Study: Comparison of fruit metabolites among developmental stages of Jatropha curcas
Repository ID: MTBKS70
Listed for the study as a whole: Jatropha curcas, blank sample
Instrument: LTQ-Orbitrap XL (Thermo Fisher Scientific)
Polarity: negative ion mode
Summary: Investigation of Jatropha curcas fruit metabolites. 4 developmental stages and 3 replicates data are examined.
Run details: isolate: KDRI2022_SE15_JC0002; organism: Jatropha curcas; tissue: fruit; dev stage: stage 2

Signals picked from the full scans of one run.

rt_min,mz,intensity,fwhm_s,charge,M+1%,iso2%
34.03,341.196,3.1e5,11,1,22,-
34.06,641.222,7.0e5,12,1,37,6
34.06,629.222,3.3e5,12,1,40,-
34.06,1322.648,1.2e5,323,1,47,22
34.09,113.024,5.5e5,172,-,-,-
34.09,125.024,2.2e5,664,-,-,-
34.12,471.259,1.9e5,14,1,32,-
34.15,429.248,3.3e5,11,1,24,-
34.15,479.227,1.7e5,23,1,23,-
34.20,625.285,2.3e5,18,1,31,-
34.26,442.924,3.6e5,396,1,21,-
34.26,461.217,2.8e5,11,1,38,-
34.29,208.063,2.1e5,287,-,-,-
34.29,1260.273,1.4e5,35,-,-,-
34.32,660.396,2.9e5,412,-,-,-
34.32,727.331,2.7e5,14,1,32,-
34.35,547.185,1.8e5,12,1,32,59
34.38,676.325,3.1e5,11,1,26,-
34.38,1261.284,1.2e5,30,-,-,-
34.38,363.193,1.1e5,14,-,-,-
34.41,1049.287,2.2e5,390,-,-,-
34.41,1147.690,2.2e5,378,-,-,-
34.41,1321.646,1.7e5,318,-,-,-
34.41,1180.433,1.5e5,318,1,34,-
34.41,416.089,1.2e5,194,-,-,-
34.44,164.950,2.8e5,416,-,-,-
34.44,501.269,1.4e5,12,1,27,-
34.50,347.186,2.6e5,12,1,22,-
34.50,350.097,2.4e5,380,-,-,-
34.50,384.078,2.1e5,81,-,-,-
34.50,540.329,1.5e5,44,-,-,-
34.50,1135.654,1.0e5,69,-,-,-
34.53,343.045,9.5e5,11,1,20,-
34.53,865.295,1.7e5,204,-,-,-
34.59,429.248,8.3e5,12,1,25,-
34.59,322.202,2.3e5,11,1,14,-
34.59,419.219,1.2e5,14,-,-,-
34.59,732.351,1.1e5,11,-,-,-
34.62,1146.687,5.3e5,411,-,-,-
34.62,341.196,1.3e5,12,-,-,-
34.65,796.322,1.3e5,12,1,31,-
34.68,411.097,1.1e5,178,-,-,-
34.70,1145.683,7.6e5,411,-,-,-
34.70,875.238,1.1e5,11,1,44,-
34.73,876.327,4.5e5,411,-,-,-
34.76,253.107,8.9e5,11,1,11,-
34.76,699.205,1.3e5,148,-,-,-
34.85,643.237,3.7e5,11,1,36,-
34.88,501.269,2.2e5,9,1,24,-
34.91,570.067,6.8e5,401,-,-,-
34.91,833.356,1.4e5,303,-,-,-
34.94,1050.290,1.2e5,157,-,-,-
34.97,641.222,6.4e5,25,1,36,-
34.97,1449.790,2.7e5,366,-,-,-
35.00,1179.430,4.2e5,342,-,-,-
35.03,304.112,3.6e5,393,-,-,-
35.03,330.979,3.3e5,12,-,-,-
35.06,659.393,7.6e5,412,-,-,-
35.06,394.975,3.5e5,14,-,-,-
35.06,431.263,1.1e5,11,-,-,-
35.09,307.191,1.9e5,11,-,-,-
35.12,325.201,2.3e5,18,-,-,-
35.15,447.214,5.7e5,14,1,23,-
35.18,211.134,1.3e5,11,-,-,-
35.21,461.217,1.5e5,14,1,30,-
35.26,467.227,2.5e5,25,1,27,-
35.26,435.242,1.0e5,39,-,-,-
35.29,1448.787,3.2e5,323,-,-,-
35.29,653.203,1.4e5,44,1,37,61
35.32,631.237,1.7e5,18,1,31,-
35.32,435.241,9.9e4,35,-,-,-
35.35,223.045,1.1e5,30,-,-,-
35.44,343.248,1.0e6,18,1,19,-
35.44,962.496,2.4e5,272,-,-,-
35.44,479.240,1.1e5,42,-,-,-
35.47,782.343,3.2e5,58,1,41,-
35.47,315.123,1.2e5,18,-,-,-
35.47,719.192,1.0e5,86,-,-,-
35.50,1178.427,6.8e5,412,-,-,-
35.50,698.213,4.6e5,330,-,-,-
35.50,1450.792,1.4e5,87,-,-,-
35.50,163.957,1.3e5,149,-,-,-
35.53,307.191,3.4e5,14,1,19,-
35.53,963.499,1.4e5,111,-,-,-
35.53,309.206,1.3e5,27,-,-,-
35.59,173.045,1.5e5,127,-,-,-
35.62,325.201,1.6e5,23,-,-,-
35.62,343.212,1.2e5,12,-,-,-
35.62,429.248,1.2e5,19,-,-,-
35.68,463.209,6.3e5,12,1,18,-
35.68,445.198,1.3e5,23,1,34,-
35.68,463.232,1.1e5,23,-,-,-
35.68,281.175,1.1e5,11,-,-,-
35.68,337.204,1.0e5,48,-,-,-
35.68,535.253,9.9e4,12,-,-,-
35.74,325.183,6.4e5,41,1,18,-
35.82,101.024,5.0e5,71,-,-,-
35.85,311.185,1.7e5,11,-,-,-
35.91,323.185,3.5e5,11,1,14,-
35.94,343.248,5.3e5,12,1,20,-
35.97,643.237,2.8e5,12,1,32,-
36.00,223.133,1.4e5,11,-,-,-
36.03,329.232,1.0e5,25,-,-,-
36.06,266.964,1.3e5,18,-,-,-
36.09,1319.647,2.2e5,327,-,-,-
36.09,483.222,9.8e4,14,-,-,-
36.15,749.531,2.7e5,133,-,-,-
36.15,483.262,2.1e5,28,-,-,-
36.18,507.271,1.6e5,19,-,-,-
36.18,533.050,1.1e5,67,-,-,-
36.21,469.243,2.3e5,33,1,40,-
36.21,253.217,1.1e5,25,-,-,-
36.23,339.217,1.9e5,12,-,-,-
36.23,571.070,1.8e5,322,-,-,-
36.26,658.315,2.5e5,12,1,39,-
36.26,529.175,2.0e5,11,1,25,65
36.26,345.183,1.1e5,14,-,-,-
36.29,291.196,6.0e5,12,1,20,-
36.29,211.133,2.8e5,11,-,-,-
36.29,245.043,1.2e5,26,-,-,-
36.32,445.243,9.7e4,11,-,-,-
36.35,383.243,1.8e5,11,-,-,-
36.35,750.535,1.4e5,102,-,-,-
36.35,985.571,1.2e5,9,1,58,-
36.38,307.191,1.0e6,13,1,19,-
36.41,675.358,8.4e5,11,1,35,8
36.41,711.334,7.3e5,11,1,32,29
36.41,431.264,7.3e5,11,1,25,-
36.41,895.326,6.8e5,11,1,49,53
36.41,1157.621,3.2e5,11,1,67,26
36.41,1397.728,2.2e5,9,1,96,33
36.41,1109.600,2.2e5,11,1,50,21
36.41,429.248,2.0e5,11,1,23,-
36.41,397.134,1.7e5,9,-,-,-
36.41,738.353,1.5e5,11,1,56,-
36.41,983.555,1.5e5,7,1,59,-
36.41,734.367,1.1e5,9,-,-,-
36.44,421.235,1.3e5,11,-,-,-
36.44,605.227,9.7e4,11,-,-,-
36.50,581.274,1.1e5,19,1,58,-
36.59,425.217,1.1e5,12,-,-,-
36.62,445.198,1.7e5,16,-,-,-
36.62,152.996,1.6e5,20,-,-,-
36.65,799.423,2.1e5,31,1,52,-
36.65,798.338,1.2e5,10,1,34,-
36.68,208.063,1.9e5,33,-,-,-
36.70,539.125,5.3e5,12,1,29,23
36.70,297.076,2.9e5,13,-,-,-
36.70,251.076,1.7e5,12,-,-,-
36.70,852.257,1.1e5,8,-,-,-
36.70,685.312,1.0e5,13,1,57,-
36.73,471.039,1.0e6,13,1,26,65
36.73,723.117,1.5e5,10,1,44,77
36.73,314.066,1.3e5,15,1,24,-
36.76,251.063,1.1e5,13,-,-,-
36.76,251.079,9.8e4,8,-,-,-
36.79,361.201,1.7e5,8,-,-,-
36.79,545.253,1.1e5,8,-,-,-
36.81,293.175,7.3e5,10,1,17,-
36.87,803.477,2.6e5,10,-,-,-
36.87,1059.668,1.1e5,10,-,-,-
36.90,1227.711,2.6e5,10,1,65,24
36.90,830.488,1.5e5,24,-,-,-
36.93,1199.728,3.1e5,22,-,-,-
36.96,989.449,3.9e5,19,1,59,-
36.98,765.530,1.4e5,12,1,46,-
36.98,765.539,1.3e5,13,1,50,-
36.98,811.533,1.0e5,13,-,-,-
37.01,899.508,2.1e5,19,1,68,-
37.01,175.332,1.2e5,10,-,-,-
37.01,812.522,1.0e5,12,-,-,-
37.04,765.423,1.2e5,13,-,-,-
37.06,1116.602,6.1e5,20,1,26,6
37.06,765.520,2.2e5,12,1,51,-
37.06,765.447,2.2e5,15,1,57,-
37.06,765.547,1.2e5,10,-,-,-
37.06,811.523,1.1e5,12,-,-,-
37.06,855.481,1.1e5,15,-,-,-
37.09,1200.732,1.8e5,24,-,-,-
37.12,722.443,2.3e5,12,-,-,-
37.12,1487.857,2.3e5,9,1,73,39
37.15,879.479,2.0e5,22,1,35,-
37.15,675.358,2.0e5,11,1,33,-
37.15,895.326,1.1e5,7,1,60,80
37.18,1075.699,2.3e5,11,1,52,-
37.18,1024.466,1.9e5,11,1,62,22
37.18,711.334,1.4e5,9,-,-,-
37.21,449.230,5.7e5,16,1,20,-
37.27,461.217,5.2e5,16,1,24,-
37.27,425.217,2.3e5,12,1,34,-
37.30,433.235,9.3e5,130,1,26,-
37.38,619.420,6.8e5,9,1,35,-
37.38,345.183,4.1e5,12,1,19,38
37.38,355.212,3.9e5,12,1,18,-
37.38,291.196,3.6e5,12,1,14,-
37.38,372.202,1.8e5,12,-,-,-
37.38,743.448,1.0e5,12,1,50,-
37.41,529.175,7.1e5,12,1,25,65
37.41,489.269,1.7e5,14,1,19,-
37.44,517.243,1.6e5,12,-,-,-
